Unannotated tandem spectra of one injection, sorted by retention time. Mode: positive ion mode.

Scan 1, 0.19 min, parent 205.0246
• 84.076(57)
• 84.954(76)
• 105.049(103)
• 114.985(57)
• 126.982(51)
• 144.992(311)
• 146.957(51)
• 151.035(73)
• 162.002(51)
• 163.000(1000)
• 163.981(73)
• 164.968(82)
• 181.011(429)
• 182.979(224)
• 186.017(79)
• 190.004(66)
• 198.997(57)
• 200.997(148)
• 201.975(63)

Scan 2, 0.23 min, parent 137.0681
• 76.071(19)
• 94.059(10)
• 118.915(14)
• 119.061(8)
• 137.068(1000)

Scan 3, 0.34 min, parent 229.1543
• 130.048(7)
• 142.084(42)
• 184.106(12)
• 229.154(1000)

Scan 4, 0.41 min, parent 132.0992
• 86.092(1000)
• 87.097(36)
• 90.051(46)
• 132.099(680)

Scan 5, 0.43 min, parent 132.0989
• 86.092(1000)
• 87.099(44)
• 90.051(61)
• 132.100(546)

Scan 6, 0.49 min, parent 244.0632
• 82.064(37)
• 119.014(52)
• 128.031(57)
• 128.067(49)
• 137.082(37)
• 138.051(50)
• 139.054(35)
• 145.048(38)
• 150.056(94)
• 154.938(43)
• 159.080(33)
• 163.059(172)
• 164.054(43)
• 166.049(47)
• 166.134(57)
• 168.066(68)
• 169.096(50)
• 169.973(42)
• 175.107(35)
• 181.071(1000)
• 183.110(31)
• 198.047(61)
• 232.986(43)
• 242.150(45)
• 244.063(137)

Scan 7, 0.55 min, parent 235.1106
• 84.074(350)
• 102.081(51)
• 114.028(92)
• 121.062(73)
• 125.030(70)
• 127.948(92)
• 128.066(78)
• 130.083(1000)
• 131.104(81)
• 140.104(84)
• 146.062(57)
• 154.045(102)
• 154.927(46)
• 157.098(129)
• 160.042(73)
• 162.902(59)
• 172.081(283)
• 172.963(59)
• 174.080(46)
• 188.117(54)
• 203.012(49)
• 216.090(76)
• 217.070(49)
• 217.099(73)
• 218.099(67)
• 233.114(65)
• 235.109(744)

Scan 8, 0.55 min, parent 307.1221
• 88.031(75)
• 115.037(72)
• 122.068(92)
• 132.098(78)
• 133.098(69)
• 144.045(476)
• 149.089(72)
• 151.107(95)
• 164.023(118)
• 164.081(1000)
• 165.083(245)
• 169.121(158)
• 170.090(81)
• 185.079(72)
• 193.949(86)
• 215.046(86)
• 220.068(72)
• 242.124(89)
• 243.147(66)
• 244.155(510)
• 246.108(72)
• 262.078(81)
• 264.966(78)
• 272.130(173)
• 285.016(101)
• 289.079(72)
• 290.139(153)
• 307.124(718)

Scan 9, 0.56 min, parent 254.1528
• 84.079(27)
• 120.012(19)
• 127.038(46)
• 128.104(60)
• 167.117(43)
• 168.115(34)
• 172.938(46)
• 173.024(28)
• 181.038(34)
• 192.101(33)
• 195.111(258)
• 206.075(27)
• 212.137(62)
• 212.934(21)
• 212.982(27)
• 230.995(33)
• 237.076(21)
• 254.154(1000)

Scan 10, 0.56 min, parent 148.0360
• 99.041(46)
• 105.027(131)
• 118.061(52)
• 120.042(82)
• 129.015(121)
• 148.039(1000)

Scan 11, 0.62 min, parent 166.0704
• 82.978(30)
• 96.064(45)
• 102.964(41)
• 107.047(118)
• 120.077(155)
• 124.050(52)
• 136.073(80)
• 143.996(39)
• 149.053(71)
• 151.087(41)
• 152.020(36)
• 152.066(196)
• 157.021(41)
• 166.071(1000)

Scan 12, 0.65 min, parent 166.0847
• 120.077(1000)
• 121.081(50)
• 131.046(53)
• 149.058(50)
• 166.084(517)

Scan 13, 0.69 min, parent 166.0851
• 103.051(46)
• 120.077(1000)
• 121.084(44)
• 131.048(67)
• 149.056(53)
• 166.084(536)

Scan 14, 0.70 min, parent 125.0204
• 79.013(79)
• 84.954(102)
• 97.024(112)
• 108.041(31)
• 113.031(36)
• 114.960(33)
• 125.021(1000)

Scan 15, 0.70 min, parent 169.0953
• 98.055(52)
• 113.025(28)
• 120.078(31)
• 122.084(48)
• 126.096(36)
• 140.068(41)
• 141.056(25)
• 141.098(38)
• 148.989(42)
• 150.053(31)
• 151.093(38)
• 152.031(38)
• 153.064(41)
• 158.023(45)
• 169.095(1000)

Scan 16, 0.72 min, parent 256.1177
• 85.025(216)
• 117.043(41)
• 123.050(66)
• 144.099(109)
• 159.015(77)
• 160.949(36)
• 162.083(36)
• 178.072(55)
• 181.132(61)
• 190.985(39)
• 197.041(114)
• 210.100(39)
• 213.003(45)
• 214.962(55)
• 231.055(55)
• 232.981(82)
• 250.990(41)
• 256.117(1000)

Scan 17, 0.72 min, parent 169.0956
• 95.005(39)
• 109.070(37)
• 115.893(117)
• 123.043(39)
• 151.049(46)
• 151.093(57)
• 158.027(45)
• 169.095(1000)

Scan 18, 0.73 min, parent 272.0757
• 97.032(91)
• 98.974(59)
• 109.061(61)
• 115.022(37)
• 122.020(219)
• 133.046(119)
• 140.031(1000)
• 141.050(80)
• 142.042(67)
• 170.070(46)
• 176.088(80)
• 192.909(46)
• 197.082(56)
• 211.105(72)
• 212.125(67)
• 214.037(61)
• 253.216(43)
• 255.131(39)

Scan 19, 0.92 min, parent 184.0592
• 117.941(33)
• 125.019(745)
• 136.020(63)
• 137.071(35)
• 141.999(44)
• 142.085(50)
• 143.951(37)
• 155.069(48)
• 155.971(39)
• 159.966(91)
• 161.012(50)
• 162.060(63)
• 166.047(174)
• 166.083(206)
• 167.040(37)
• 170.974(31)
• 173.039(56)
• 184.060(1000)

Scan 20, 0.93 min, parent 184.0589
• 88.927(55)
• 106.026(62)
• 111.922(60)
• 112.951(62)
• 113.959(55)
• 116.069(60)
• 125.020(870)
• 125.056(44)
• 125.967(49)
• 127.082(52)
• 140.060(73)
• 141.946(78)
• 141.968(91)
• 143.958(62)
• 159.968(343)
• 160.967(101)
• 161.963(60)
• 163.004(81)
• 166.051(301)
• 166.084(203)
• 184.059(1000)

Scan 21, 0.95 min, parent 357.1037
• 99.004(33)
• 121.024(40)
• 124.046(38)
• 153.036(59)
• 155.104(55)
• 161.008(51)
• 162.068(66)
• 163.067(46)
• 166.054(57)
• 181.070(1000)
• 182.070(132)
• 182.121(40)
• 195.066(37)
• 203.049(38)
• 223.077(189)
• 224.086(38)
• 232.979(44)
• 235.131(42)
• 247.080(132)
• 248.092(51)
• 250.016(46)
• 258.988(38)
• 270.929(44)
• 321.086(93)
• 324.939(42)
• 339.097(112)
• 340.091(37)
• 357.104(176)

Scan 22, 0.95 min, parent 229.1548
• 86.091(56)
• 105.034(87)
• 140.069(53)
• 145.037(70)
• 149.059(70)
• 170.912(59)
• 173.078(109)
• 181.948(98)
• 183.146(45)
• 186.954(70)
• 187.935(73)
• 189.971(87)
• 210.111(56)
• 229.153(1000)

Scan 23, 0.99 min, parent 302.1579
• 85.023(155)
• 125.066(189)
• 128.958(71)
• 144.064(133)
• 147.999(93)
• 162.053(127)
• 167.065(65)
• 197.079(164)
• 204.074(56)
• 215.022(85)
• 229.124(82)
• 243.081(88)
• 284.020(99)
• 300.086(51)
• 300.128(59)
• 300.205(59)
• 302.161(1000)

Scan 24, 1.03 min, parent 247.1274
• 86.094(68)
• 87.095(97)
• 95.064(71)
• 116.034(58)
• 132.036(68)
• 132.099(271)
• 133.103(110)
• 155.113(55)
• 187.008(84)
• 200.117(61)
• 201.085(55)
• 201.124(884)
• 217.039(77)
• 225.058(71)
• 226.040(90)
• 229.117(65)
• 247.131(1000)

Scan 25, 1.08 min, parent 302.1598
• 85.022(50)
• 86.026(55)
• 103.034(40)
• 113.055(99)
• 123.042(35)
• 129.052(608)
• 141.015(35)
• 143.115(34)
• 159.028(30)
• 171.107(32)
• 176.988(26)
• 197.056(36)
• 197.083(81)
• 198.090(32)
• 202.114(25)
• 225.072(131)
• 225.091(72)
• 226.085(28)
• 230.080(40)
• 236.946(19)
• 236.983(28)
• 239.030(25)
• 243.088(66)
• 279.024(34)
• 302.162(1000)

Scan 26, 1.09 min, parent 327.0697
• 100.003(32)
• 131.089(49)
• 142.940(53)
• 150.035(68)
• 151.033(600)
• 152.040(40)
• 158.058(42)
• 181.010(49)
• 192.033(38)
• 199.006(40)
• 199.027(32)
• 200.018(59)
• 202.017(49)
• 256.132(30)
• 268.942(34)
• 287.006(49)
• 292.915(30)
• 298.743(148)
• 307.113(46)
• 316.927(30)
• 324.139(36)
• 327.070(1000)

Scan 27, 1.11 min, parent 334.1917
• 105.031(42)
• 139.053(54)
• 148.076(46)
• 149.056(1000)
• 150.062(100)
• 157.050(44)
• 174.989(36)
• 219.975(40)
• 226.931(40)
• 238.916(38)
• 248.034(42)
• 252.919(42)
• 261.890(34)
• 271.151(44)
• 274.113(42)
• 286.979(46)
• 288.114(38)
• 288.929(32)
• 307.975(44)
• 315.148(46)
• 326.863(42)
• 334.190(174)

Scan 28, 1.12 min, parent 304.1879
• 85.026(68)
• 127.037(50)
• 129.052(1000)
• 141.011(59)
• 141.053(36)
• 159.105(48)
• 162.052(31)
• 171.057(37)
• 189.115(36)
• 197.073(95)
• 203.176(47)
• 205.114(115)
• 210.947(39)
• 224.051(34)
• 225.120(39)
• 243.082(36)
• 281.927(57)
• 289.123(45)
• 302.159(357)

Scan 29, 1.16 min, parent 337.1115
• 123.065(152)
• 131.036(196)
• 141.016(196)
• 143.013(1000)
• 149.057(339)
• 159.029(286)
• 161.022(643)
• 161.071(196)
• 165.055(232)
• 193.030(143)
• 193.941(143)
• 217.051(178)
• 242.958(170)
• 245.049(161)
• 269.152(205)
• 293.900(277)
• 316.935(205)
• 319.276(143)
• 334.063(161)
• 335.148(143)

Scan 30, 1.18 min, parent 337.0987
• 113.016(261)
• 117.013(151)
• 136.930(168)
• 141.026(261)
• 143.013(1000)
• 145.028(168)
• 151.094(143)
• 161.019(210)
• 162.051(193)
• 236.115(177)
• 254.952(185)
• 280.955(143)
• 312.938(361)

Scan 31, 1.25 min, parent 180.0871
• 121.020(47)
• 137.074(45)
• 138.111(40)
• 139.030(61)
• 139.963(63)
• 156.038(61)
• 158.939(70)
• 180.088(1000)

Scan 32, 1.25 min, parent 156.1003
• 110.026(36)
• 110.069(52)
• 112.072(1000)
• 112.124(47)
• 133.046(47)
• 136.930(107)
• 156.100(494)

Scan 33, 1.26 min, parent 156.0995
• 83.045(65)
• 94.060(38)
• 110.094(45)
• 112.071(1000)
• 113.074(119)
• 120.035(39)
• 133.946(36)
• 136.931(47)
• 138.004(51)
• 138.090(47)
• 156.101(374)

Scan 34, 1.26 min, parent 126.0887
• 84.953(251)
• 98.058(50)
• 102.962(63)
• 126.087(1000)

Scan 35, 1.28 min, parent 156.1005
• 83.049(81)
• 94.061(33)
• 112.072(1000)
• 113.075(215)
• 113.093(54)
• 113.959(33)
• 114.078(74)
• 115.955(35)
• 121.096(35)
• 125.000(46)
• 136.926(44)
• 138.990(35)
• 156.101(420)

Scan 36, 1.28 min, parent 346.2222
• 85.022(40)
• 93.065(29)
• 102.049(30)
• 105.031(27)
• 107.046(33)
• 121.097(31)
• 151.033(24)
• 158.045(34)
• 164.074(49)
• 168.064(66)
• 174.094(41)
• 177.039(24)
• 197.085(34)
• 201.118(40)
• 215.138(30)
• 225.076(33)
• 239.227(29)
• 247.128(50)
• 259.026(33)
• 263.055(33)
• 269.139(150)
• 287.903(24)
• 304.700(44)
• 327.063(29)
• 327.150(59)
• 344.057(23)
• 344.139(29)
• 346.222(1000)

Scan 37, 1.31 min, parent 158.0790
• 83.045(1000)
• 106.989(130)
• 112.073(147)
• 134.989(39)
• 146.964(64)
• 154.940(86)
• 158.082(59)

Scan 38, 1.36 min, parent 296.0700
• 130.047(415)
• 131.051(57)
• 167.025(1000)
• 168.028(113)
• 169.019(38)
• 296.068(271)

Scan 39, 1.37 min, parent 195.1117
• 98.052(28)
• 98.978(49)
• 121.021(31)
• 125.055(59)
• 133.082(58)
• 135.043(59)
• 136.918(55)
• 140.043(79)
• 146.036(34)
• 151.073(36)
• 151.118(33)
• 152.088(36)
• 153.053(240)
• 154.936(45)
• 166.021(39)
• 182.813(30)
• 195.110(1000)

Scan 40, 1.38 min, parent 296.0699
• 84.041(32)
• 130.047(376)
• 131.051(34)
• 167.026(1000)
• 168.027(122)
• 197.066(52)
• 296.071(189)

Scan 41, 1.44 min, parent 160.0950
• 76.034(1000)
• 77.041(93)
• 85.062(533)
• 113.057(58)
• 114.083(52)
• 136.952(44)
• 140.946(71)
• 141.951(60)
• 142.088(118)
• 146.954(80)
• 153.954(60)
• 160.092(541)

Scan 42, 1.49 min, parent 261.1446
• 84.040(137)
• 86.091(445)
• 87.095(123)
• 125.020(75)
• 130.048(236)
• 132.100(456)
• 133.101(145)
• 134.107(80)
• 164.037(51)
• 171.119(51)
• 175.083(48)
• 196.007(64)
• 197.128(51)
• 198.113(145)
• 207.055(54)
• 215.140(51)
• 220.056(67)
• 233.903(54)
• 244.114(662)
• 244.144(91)
• 245.092(295)
• 261.146(1000)

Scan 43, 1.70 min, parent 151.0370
• 89.053(135)
• 97.001(89)
• 109.072(62)
• 132.000(70)
• 134.035(57)
• 148.053(113)
• 151.037(1000)

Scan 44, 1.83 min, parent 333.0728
• 107.062(31)
• 130.065(75)
• 141.006(36)
• 149.031(75)
• 149.058(1000)
• 150.061(109)
• 156.048(49)
• 168.972(49)
• 169.006(126)
• 170.010(91)
• 170.911(33)
• 179.139(33)
• 187.110(38)
• 201.034(106)
• 227.066(41)
• 233.042(36)
• 270.967(36)
• 284.897(33)
• 308.990(44)
• 331.076(34)

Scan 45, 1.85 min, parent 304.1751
• 85.024(158)
• 97.062(23)
• 125.058(90)
• 141.018(27)
• 143.069(105)
• 144.074(21)
• 144.931(25)
• 159.025(23)
• 174.088(34)
• 177.016(25)
• 181.050(32)
• 181.095(28)
• 187.025(27)
• 196.960(26)
• 227.029(23)
• 227.096(77)
• 242.009(23)
• 245.102(70)
• 252.112(30)
• 254.068(26)
• 259.111(20)
• 271.984(21)
• 277.127(24)
• 278.871(25)
• 282.127(32)
• 302.088(21)
• 302.180(25)
• 304.177(1000)

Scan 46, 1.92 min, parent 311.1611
• 129.104(83)
• 134.058(89)
• 134.102(92)
• 135.061(92)
• 135.099(59)
• 140.050(56)
• 140.073(66)
• 166.125(76)
• 206.042(83)
• 206.154(53)
• 215.013(69)
• 215.167(76)
• 223.147(66)
• 224.127(66)
• 267.146(69)
• 269.150(109)
• 273.133(56)
• 292.129(76)
• 294.133(53)
• 311.161(1000)

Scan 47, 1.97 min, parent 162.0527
• 105.028(127)
• 132.041(65)
• 134.994(79)
• 144.080(75)
• 145.049(96)
• 149.985(55)
• 162.052(1000)

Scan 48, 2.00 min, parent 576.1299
• 192.031(41)
• 210.041(30)
• 218.009(47)
• 236.021(116)
• 237.025(32)
• 254.034(137)
• 327.106(49)
• 345.114(39)
• 353.084(35)
• 371.094(34)
• 397.070(396)
• 397.110(135)
• 398.073(113)
• 399.067(33)
• 415.082(1000)
• 416.085(167)
• 417.086(38)

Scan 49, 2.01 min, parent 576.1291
• 192.032(53)
• 210.044(54)
• 218.011(52)
• 236.023(119)
• 254.033(192)
• 272.044(37)
• 327.101(90)
• 345.112(40)
• 353.081(37)
• 371.095(69)
• 397.071(501)
• 398.074(96)
• 415.081(1000)
• 416.084(157)

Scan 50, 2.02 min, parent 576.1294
• 180.063(45)
• 192.031(42)
• 210.047(48)
• 218.015(84)
• 236.021(83)
• 254.034(142)
• 272.046(44)
• 327.102(116)
• 345.112(63)
• 371.090(32)
• 397.071(478)
• 398.076(89)
• 415.082(1000)
• 416.085(246)
• 417.077(33)

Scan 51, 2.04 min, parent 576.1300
• 105.029(30)
• 174.020(65)
• 180.064(53)
• 192.034(57)
• 210.043(42)
• 218.010(84)
• 236.023(103)
• 254.033(213)
• 327.102(91)
• 371.092(64)
• 397.072(552)
• 398.081(54)
• 415.082(1000)
• 416.085(212)
• 417.081(50)

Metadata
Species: Homo sapiens
Instrument: maXis
Study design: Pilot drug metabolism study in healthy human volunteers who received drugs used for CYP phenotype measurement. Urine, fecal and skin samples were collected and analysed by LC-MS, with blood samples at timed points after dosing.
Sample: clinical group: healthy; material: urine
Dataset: DrugMetabolism
Keywords: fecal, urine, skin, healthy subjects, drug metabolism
